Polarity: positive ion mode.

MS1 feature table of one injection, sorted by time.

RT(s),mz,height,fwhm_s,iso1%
415,111.517,9.1e0,9,-
416,156.969,1.5e1,3,-
416,115.965,1.4e1,5,-
416,275.889,5.6e0,4,-
416,127.966,7.1e0,7,-
416,148.972,4.1e0,4,-
417,285.170,1.2e1,5,-
417,142.959,5.2e0,4,-
417,153.950,5.1e0,4,-
417,110.017,2.1e1,5,-
418,165.989,8.7e0,6,-
419,600.308,2.3e1,2,-
419,143.962,1.2e1,4,-
419,111.982,1.8e1,5,-
419,112.960,1.6e1,4,-
419,236.937,6.1e0,8,-
420,145.933,1.8e1,6,-
420,154.995,1.7e1,7,-
420,102.016,1.2e1,6,-
421,114.075,4.1e0,6,-
421,202.960,3.0e0,4,-
421,303.893,8.1e0,4,-
422,156.969,1.5e1,4,-
422,159.963,1.4e1,7,-
422,165.984,7.1e0,6,-
422,141.963,3.7e1,7,-
422,169.984,2.2e1,5,-
422,208.946,7.1e0,4,-
423,141.958,3.7e1,7,-
423,330.069,2.2e1,4,-
423,100.013,8.1e0,3,-
424,111.523,1.4e1,5,-
424,112.965,1.3e1,4,-
424,243.885,5.7e0,5,-
424,114.971,1.7e1,7,-
424,626.068,9.1e0,3,-
424,143.952,7.1e0,5,-
424,147.941,4.9e0,4,-
425,112.016,3.6e1,14,-
425,149.958,7.3e0,5,-
425,102.093,3.0e0,4,-
425,141.001,1.1e1,3,-
425,840.246,5.1e0,5,-
426,137.964,3.0e0,6,-
426,158.001,1.9e1,5,-
426,114.977,9.1e0,8,-
426,117.961,7.1e0,4,-
427,559.256,1.3e1,4,-
427,112.522,5.1e0,4,-
427,171.995,1.8e1,6,-
428,257.190,3.5e1,3,-
428,505.353,3.3e1,3,-
428,235.166,2.9e1,5,-
428,712.218,1.7e1,3,-
428,681.418,3.6e1,3,36
428,346.262,3.4e1,3,-
428,213.150,3.1e1,4,-
428,374.290,2.7e1,4,-
428,135.118,1.8e1,5,-
428,382.151,1.8e1,3,-
428,150.138,9.1e0,4,-
428,109.107,5.1e0,3,-
428,356.074,5.1e0,5,-
429,177.126,2.7e1,5,-
429,133.101,2.2e1,4,-
429,384.155,2.1e1,5,-
429,708.365,2.0e1,5,-
429,307.092,4.1e1,4,-
430,100.011,6.1e0,7,-
430,362.138,1.9e1,5,-
430,115.965,1.6e1,2,-
431,497.140,2.9e1,4,-
431,163.039,9.4e0,3,-
431,130.004,1.0e1,5,-
432,482.066,5.1e0,3,-
432,145.935,1.6e1,8,-
433,170.991,4.1e0,5,-
433,115.966,1.9e1,2,-
434,391.291,4.6e0,4,-
435,100.508,2.1e1,29,-
435,258.877,8.1e0,3,-
435,145.933,1.9e1,3,-
436,115.963,2.1e1,3,-
436,154.990,1.9e1,4,-
436,139.990,1.8e1,3,-
436,126.966,5.1e0,3,-
436,144.984,5.1e0,5,-
437,169.975,1.8e1,6,-
437,236.936,8.1e0,5,-
437,143.963,1.7e1,10,-
437,661.262,5.1e0,5,-
438,112.956,1.4e1,9,-
438,127.971,6.1e0,4,-
438,100.009,5.1e0,3,-
438,145.929,1.4e1,5,-
438,110.519,5.1e0,3,-
438,137.960,4.1e0,5,-
439,112.014,3.5e1,3,-
439,145.959,5.6e0,4,-
440,110.019,3.2e1,28,-
